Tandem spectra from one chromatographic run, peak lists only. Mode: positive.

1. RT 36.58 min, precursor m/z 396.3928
strong (>30%): 223.0511 241.0616
medium (5-30%): 128.9531 147.0208 159.0802 175.0139
weak (<5%): 95.0852 106.8655 109.1009 116.9319 123.1167 143.0856 163.1998 168.9972 197.0211 312.7204 333.8060

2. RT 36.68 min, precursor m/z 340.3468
strong (>30%): 305.3146 323.3070
medium (5-30%): 322.3788
weak (<5%): 151.0821 165.1790 171.1779 185.2155 186.1326 213.1376 227.2709 228.2498 241.2556 242.2153 255.2347 256.2285 269.2534 270.3033 284.3372

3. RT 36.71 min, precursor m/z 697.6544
strong (>30%): 600.5828
medium (5-30%): 342.4226 364.4398 410.1124 421.2169 469.4031 470.4698 497.3260 578.6346 613.7476 616.2526 639.5108 641.3749 642.4007 656.0529 680.4701 688.2988 689.6910

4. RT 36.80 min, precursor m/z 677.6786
strong (>30%): 338.3295 339.3440 340.4145
medium (5-30%): 322.3530 659.5197
weak (<5%): 209.1291 321.3734 323.2381 345.3407 491.3514 592.3024 593.1864 617.1162 619.2258 634.2512 660.5836 661.5811 666.4418

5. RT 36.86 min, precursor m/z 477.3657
strong (>30%): 460.3313 477.3718
medium (5-30%): 336.2786 445.3315 446.3445 459.3254 461.4259
weak (<5%): 209.0499 210.0880 227.2558 235.1519 235.9853 337.2348 341.3324 392.2602 394.3517 395.2665 444.4651

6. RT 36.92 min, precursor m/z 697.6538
strong (>30%): 599.4990
medium (5-30%): 360.2846 469.3002 577.5554 637.4453
weak (<5%): 312.1135 459.2833 497.4904 521.0873 523.3755 555.4826 573.5507 600.5176 612.4897 638.4285 653.5952 655.1556 679.5623

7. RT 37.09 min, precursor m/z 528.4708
strong (>30%): 443.5335 447.3364 465.5324 470.3894 483.4724 510.4711 511.4173
medium (5-30%): 253.1129 284.3536 381.2920 385.2305 423.2132 426.2802 437.3583 441.1205 468.4971 485.1543 512.5453

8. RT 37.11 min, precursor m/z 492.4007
strong (>30%): 270.1731 447.3463
medium (5-30%): 474.4607
weak (<5%): 225.9793 247.2812 276.2974 292.2968 316.9834 342.2701 407.8579 429.3505 432.3712 446.2082 447.9597 460.4372 473.3303 475.3457

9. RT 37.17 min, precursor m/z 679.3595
strong (>30%): 581.1979 621.7262 660.9417 661.7167
medium (5-30%): 240.2244 281.2654 309.2729 347.2991 377.3994 416.4300 471.4686 520.4203 583.9445 592.9615 599.7987 619.0291 633.6816 662.5906

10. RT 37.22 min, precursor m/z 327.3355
strong (>30%): 98.9840
medium (5-30%): 164.9198 174.9916 233.0354
weak (<5%): 271.3039 275.1018 295.8044

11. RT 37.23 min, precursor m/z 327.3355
strong (>30%): 250.9904
medium (5-30%): 174.9981 213.1258 253.1444 267.1494 281.2641 309.1846 310.2678 318.2832
weak (<5%): 125.0328 221.1708 227.1212 231.0143 245.0434 252.1044 271.3125 285.1371 291.2057

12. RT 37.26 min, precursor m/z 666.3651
strong (>30%): 509.1838 621.3086
medium (5-30%): 271.2048 279.1137 335.1757 433.1521 453.1209 565.2457
weak (<5%): 199.1687 213.1625 215.1423 223.0509 241.1952 243.1736

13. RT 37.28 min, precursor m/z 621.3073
strong (>30%): 433.1447 565.2339
medium (5-30%): 241.1534 271.1493 279.1003 335.1178 377.0435 453.1590 509.1944
weak (<5%): 215.0348 223.1049 239.0818 243.1408 245.0117 295.0878 321.0197 351.2066 557.4933

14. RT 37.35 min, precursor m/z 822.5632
strong (>30%): 386.1642 604.4000 681.5234 763.6237 766.4539 804.6724
medium (5-30%): 184.0102 370.2809 556.3342 588.4327 637.8685 639.5814 663.6847 699.6151 724.5920 762.7710 779.5770 805.5916

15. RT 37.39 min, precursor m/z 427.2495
strong (>30%): 178.9684 247.0463 261.0422 269.1372 329.1077
medium (5-30%): 129.0538 287.1513 409.3614
weak (<5%): 111.1382 164.9441 195.0109 263.0884 277.0771 279.0822 315.3572 343.1674 345.1436 347.1374

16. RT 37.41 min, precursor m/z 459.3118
strong (>30%): 441.2798 442.2501
medium (5-30%): 403.2774 442.9212
weak (<5%): 233.0375 234.0496

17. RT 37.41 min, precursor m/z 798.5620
strong (>30%): 184.0727 615.4943
medium (5-30%): 146.9815 739.4840
weak (<5%): 124.9977 141.0810 156.8398 168.0572 209.0702 215.7569 300.0724 341.3013 517.1121 575.4992

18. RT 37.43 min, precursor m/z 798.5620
strong (>30%): 739.4851
medium (5-30%): 615.5771 657.6210 780.5769
weak (<5%): 184.0154 544.3796 631.4648 639.5743 658.4905 700.5093 727.4980 737.4938 754.0391 755.5017

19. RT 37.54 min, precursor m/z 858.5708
strong (>30%): 207.9973 673.5132
medium (5-30%): 110.0209 120.9656 184.0727 509.2018 651.5316 760.4251 771.4817
weak (<5%): 95.0850 97.1006 109.1008 164.9288 268.1801 443.2490 487.2207 531.1819 549.1955

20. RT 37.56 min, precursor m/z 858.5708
strong (>30%): 673.5469 771.6321
medium (5-30%): 207.9841 402.4231 509.2322 651.5713 760.5132 799.5226 840.6735
weak (<5%): 531.3787 574.4052 652.2158 674.5217 691.8351 718.4487 772.4855 773.9152 841.8710

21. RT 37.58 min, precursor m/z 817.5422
strong (>30%): 481.2757 799.5580
medium (5-30%): 383.3233 431.0583 457.1992 497.4812 568.6372 583.3077 627.5291 632.6252 633.4857 676.5737 685.6268 699.1006 719.6904 758.5291 774.6257 786.4061

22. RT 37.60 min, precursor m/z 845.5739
strong (>30%): 163.1111 219.1735
medium (5-30%): 184.0725 346.1748 364.1856 662.4795
weak (<5%): 107.0498 117.1106 146.9816 179.1055 180.7825 203.1424 302.8342 424.8964 470.2274 535.1808 650.1497 704.4913

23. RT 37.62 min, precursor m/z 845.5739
strong (>30%): 632.3101 688.4065
medium (5-30%): 219.0319 470.2418 526.3348 687.5444 744.4375 786.5564 827.4667 845.5696
weak (<5%): 179.0625 576.2749 660.4443 722.6184 785.6730 802.5048

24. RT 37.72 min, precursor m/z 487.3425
strong (>30%): 348.2938 469.3470 470.3152
medium (5-30%): 207.9907 386.2856 404.2503 471.3174
weak (<5%): 179.0585 191.0579 206.0437 220.0740 233.0359 292.2640 349.3477 405.1806 434.4413 451.4367

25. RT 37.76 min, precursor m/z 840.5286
strong (>30%): 606.3638 822.5060 840.5322
medium (5-30%): 310.2888 341.2793 465.4485 482.2976 485.3495 588.3917 622.3251 655.6525 663.6166 681.5629 699.5254 742.6656 779.0668 779.6737 804.5662

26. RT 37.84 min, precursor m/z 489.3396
strong (>30%): 471.3803 472.3374
medium (5-30%): 207.9926 235.1237 348.3005 349.3348 388.3712 405.2968 406.3185 470.3539 473.3583
weak (<5%): 170.0751 205.9679 210.0335 236.0327 350.3800 387.3354 407.3031

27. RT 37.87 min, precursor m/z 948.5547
strong (>30%): 510.2070 861.4293
medium (5-30%): 286.9877 485.2027 509.2055 511.2090 532.1837 533.2005 860.4260 862.4337 863.4631
weak (<5%): 104.8677 277.3171 294.0356 542.3126 550.2030 591.5547 602.9980

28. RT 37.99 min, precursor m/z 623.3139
strong (>30%): 623.3147
medium (5-30%): 147.1165 321.0280 322.0311 323.0326 377.0899 378.0937 379.0957 434.1564
weak (<5%): 147.0199 148.1197 244.9966 308.1126 364.1743 365.1777 435.1584 454.1230 511.1897

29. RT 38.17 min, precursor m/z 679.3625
strong (>30%): 661.3025 662.6689
medium (5-30%): 281.2551 337.3093 383.1873 433.8566 493.0174 507.2664 513.2873 525.4888 531.3387 543.5545 548.5175 563.2148 598.6003 619.7465 625.7075 651.4562

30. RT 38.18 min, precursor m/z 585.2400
strong (>30%): 568.0896
medium (5-30%): 211.1032 339.9184
weak (<5%): 566.0475

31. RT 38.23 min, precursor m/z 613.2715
strong (>30%): 265.0092 333.3092 370.4373 384.2544 461.0292 525.1915 557.1846 569.3160 588.1531 595.1133
medium (5-30%): 439.3249

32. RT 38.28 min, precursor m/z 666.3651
strong (>30%): 509.1837 621.3085
medium (5-30%): 271.2045 279.1133 335.1765 433.1522 453.1210 565.2462
weak (<5%): 117.0097 215.1424 223.0512 479.1850 535.2344 591.2936

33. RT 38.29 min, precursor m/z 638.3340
strong (>30%): 582.1675
medium (5-30%): 549.9315
weak (<5%): 159.1008 268.0143 328.2582 370.0304 372.3366 390.4275 391.2401 425.1205 500.2181 508.3654 522.0875 522.9296 526.3331 553.0428 564.9501 627.2179

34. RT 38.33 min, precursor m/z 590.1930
strong (>30%): 590.1981
medium (5-30%): 571.3937 572.3094 573.4978
weak (<5%): 305.2816 441.2317 485.3898 491.4336 492.7413 502.4493 504.8057 516.4480 529.3708 530.4203 531.5084 544.6792 556.2210 558.3002

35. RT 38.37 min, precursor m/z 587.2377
strong (>30%): 569.1334 570.1530
medium (5-30%): 211.1861 212.1230 342.0657
weak (<5%): 213.1172 339.9905 341.0375 529.5027

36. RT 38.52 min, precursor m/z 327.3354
strong (>30%): 98.9840
medium (5-30%): 128.9540 153.0690 164.9197 174.9916 215.0701 229.1011 233.0348 251.0454
weak (<5%): 143.1719 163.1037 224.9774 228.0951 255.9589 266.9845 311.2991

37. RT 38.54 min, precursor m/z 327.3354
strong (>30%): 250.9795
medium (5-30%): 175.0305 267.1668 281.2100 309.2427 310.2688
weak (<5%): 137.1106 179.9743 197.2430 201.2095 215.1020 227.1565 239.1734 252.1049 253.3004 268.3382 271.2148 299.1503

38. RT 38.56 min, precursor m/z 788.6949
strong (>30%): 435.3537 647.5449
medium (5-30%): 184.0318 603.5997 712.5337 730.7524 770.5977
weak (<5%): 278.1814 339.3384 392.2523 397.2597 449.3635 559.5531 665.5424 690.6565 727.4780 745.5062 771.5952

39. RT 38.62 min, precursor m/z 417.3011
strong (>30%): 334.2058 400.3078
medium (5-30%): 170.0766 206.0031
weak (<5%): 204.0747 212.1755 214.2598 278.2575 372.1819 381.3752 399.3490

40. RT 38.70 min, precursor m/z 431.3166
strong (>30%): 320.9116 348.2447 414.2979
medium (5-30%): 170.0486 206.0107 318.9050
weak (<5%): 204.0866 208.8957 210.9454 226.2483 292.3236 320.0383 321.9641 343.0326 415.3344

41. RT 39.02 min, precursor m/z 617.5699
strong (>30%): 467.4795 559.5270 599.7587
medium (5-30%): 222.0690 255.0901 311.3502 327.1496 334.3170 338.4084 395.3848 409.3518 431.2591 445.3424 487.3606 509.4294 543.5707 557.1536 600.5917

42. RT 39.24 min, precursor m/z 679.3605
strong (>30%): 388.1692 413.4476 660.5147 661.5091
medium (5-30%): 223.0189 285.1285 322.2599 329.4020 332.3307 341.2654 459.1961 530.3705 575.3776 581.4504 623.4845 644.5502 649.2520 662.3926

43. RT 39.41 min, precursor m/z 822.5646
strong (>30%): 184.0728
medium (5-30%): 639.4922 681.5048
weak (<5%): 98.0579 104.1065 122.8966 125.0000 146.9815 341.3053 440.2214 445.4602 663.4894 699.5178 763.4865 778.2160 779.4796

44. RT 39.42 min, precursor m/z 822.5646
strong (>30%): 681.5391 763.5304 779.5619 804.5432
medium (5-30%): 184.0511 699.4758 704.4478 805.4199
weak (<5%): 554.4050 581.7168 602.4586 663.6672 682.1621 724.5049 761.8303 764.3766 778.7559 786.6377

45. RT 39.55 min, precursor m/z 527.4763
strong (>30%): 464.4767 482.3190 509.3157 510.4465 527.4803
medium (5-30%): 328.1985 341.1509 386.3391 437.4906 442.2710 443.0468 467.1902 469.4115 471.4296 485.2862 495.2574 497.2272 518.9944

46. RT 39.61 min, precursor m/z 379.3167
strong (>30%): 273.2007 335.1469 361.3611 362.1381
medium (5-30%): 83.1027 123.1215 151.0027 154.1353 253.2527 261.2556 263.2319 267.1183 281.0040 291.1602 295.3531 305.7965 309.1201 343.2033

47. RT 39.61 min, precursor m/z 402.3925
strong (>30%): 118.0416 135.0383 283.2628 384.3332
medium (5-30%): 109.1006 113.0440 128.9538 216.1757 344.2381 366.3247

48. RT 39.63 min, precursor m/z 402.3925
strong (>30%): 283.3226 384.4396
medium (5-30%): 123.1248 197.2146 230.2747 244.2114 302.3648 316.8302 330.1023 342.3782 357.2661 358.2178 360.0972 361.2827 366.3611 382.3030 385.2686 386.0208

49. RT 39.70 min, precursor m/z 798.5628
strong (>30%): 184.0727
medium (5-30%): 129.0538 294.3130 392.2881 498.4167 615.4965 633.4274
weak (<5%): 99.8711 160.8689 264.7433 385.0423 436.8794 476.2247 646.3519 769.1944

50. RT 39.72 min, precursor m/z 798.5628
strong (>30%): 739.5649 780.5417
medium (5-30%): 184.0407 544.3865 657.5856 742.6223 755.5198 781.2852
weak (<5%): 392.4725 397.1080 414.3744 524.4046 530.4653 656.6539 675.4795 682.5210 700.6886 766.5719

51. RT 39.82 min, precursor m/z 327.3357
strong (>30%): 98.9840 153.0695 233.0355 251.0464
medium (5-30%): 152.0609 171.0805 215.0252 224.9775 228.0924 229.1006 234.0378
weak (<5%): 95.0855 109.1009 154.0725 164.9206 175.0164 215.0710 252.0510

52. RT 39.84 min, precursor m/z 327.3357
strong (>30%): 250.9421
medium (5-30%): 174.9467 267.1141 281.1865 282.1873 309.2555 310.2249
weak (<5%): 213.1221 221.2144 239.1371 242.0163 255.2498 263.2151 268.3315 283.1509 285.2385 299.2609 318.3586

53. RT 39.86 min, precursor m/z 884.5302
strong (>30%): 699.5710
medium (5-30%): 624.6061 697.6083 698.5613 797.5228
weak (<5%): 623.7554 700.2151 786.7053 799.5471 826.5500 866.4670 875.4585

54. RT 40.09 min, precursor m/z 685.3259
strong (>30%): 429.0674 430.0754
medium (5-30%): 342.1407 355.2304 356.1324 439.3179 485.4457 565.6855 603.1495 666.9180 667.6505
weak (<5%): 341.0126 418.3003 541.5548 551.9288 579.1402 594.3635 640.5057

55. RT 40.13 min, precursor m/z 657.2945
strong (>30%): 273.9231 454.2043 622.3655 639.5038 640.2751
medium (5-30%): 204.1183 281.2073 291.8803 341.3150 366.1690 449.1533 453.1792 495.2697 537.2739 572.4937 573.7719 638.7460 640.9053

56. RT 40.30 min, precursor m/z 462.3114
strong (>30%): 254.1859 256.2249 444.3049 462.3110
medium (5-30%): 206.9863 220.0223 236.1891 445.2988
weak (<5%): 124.9808 179.0013 221.0547 255.1619 257.2534

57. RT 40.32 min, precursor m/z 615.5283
strong (>30%): 217.0909 223.0693 239.1566 357.2053 358.1676 409.2491 528.5870 530.4078 532.6323 541.3692 555.5562 570.2903 580.2081 597.5493
medium (5-30%): 449.4776 527.3347 560.5084 587.6458

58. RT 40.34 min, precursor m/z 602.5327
strong (>30%): 539.5027 557.5981
medium (5-30%): 247.2661 385.1960 447.4234 467.4933 473.2220 479.3417 482.9278 485.8676 499.0263 517.2695 542.9750 556.1931 556.9940 584.4236 585.4063
weak (<5%): 546.5414

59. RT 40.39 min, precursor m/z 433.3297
strong (>30%): 85.0519 127.1180 141.1321 275.1700 289.1748 293.0782 307.1148 320.8427 322.8359 416.2856
medium (5-30%): 99.1351 148.9878 208.9763 210.9690 318.9601 321.9880 350.2474
weak (<5%): 415.2842

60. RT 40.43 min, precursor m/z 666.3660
strong (>30%): 509.1843 621.3091
medium (5-30%): 271.2050 279.1140 335.1760 433.1528 453.1222 565.2459
weak (<5%): 213.1636 215.1425 223.0510 227.2003 228.2027 241.1942 243.1728 377.0927 397.0616

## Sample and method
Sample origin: Mus musculus
Instrument: LTQ Orbitrap Velos
Preparation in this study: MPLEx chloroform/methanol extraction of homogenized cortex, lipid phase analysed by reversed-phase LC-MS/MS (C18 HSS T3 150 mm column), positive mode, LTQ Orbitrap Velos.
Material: brain cortex
Strain: C57BL/6J
Extract: MPLEx chloroform/methanol, lipid phase
Method: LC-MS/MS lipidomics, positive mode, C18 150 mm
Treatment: West Nile virus E218A mutant
Time: 1 days
Title: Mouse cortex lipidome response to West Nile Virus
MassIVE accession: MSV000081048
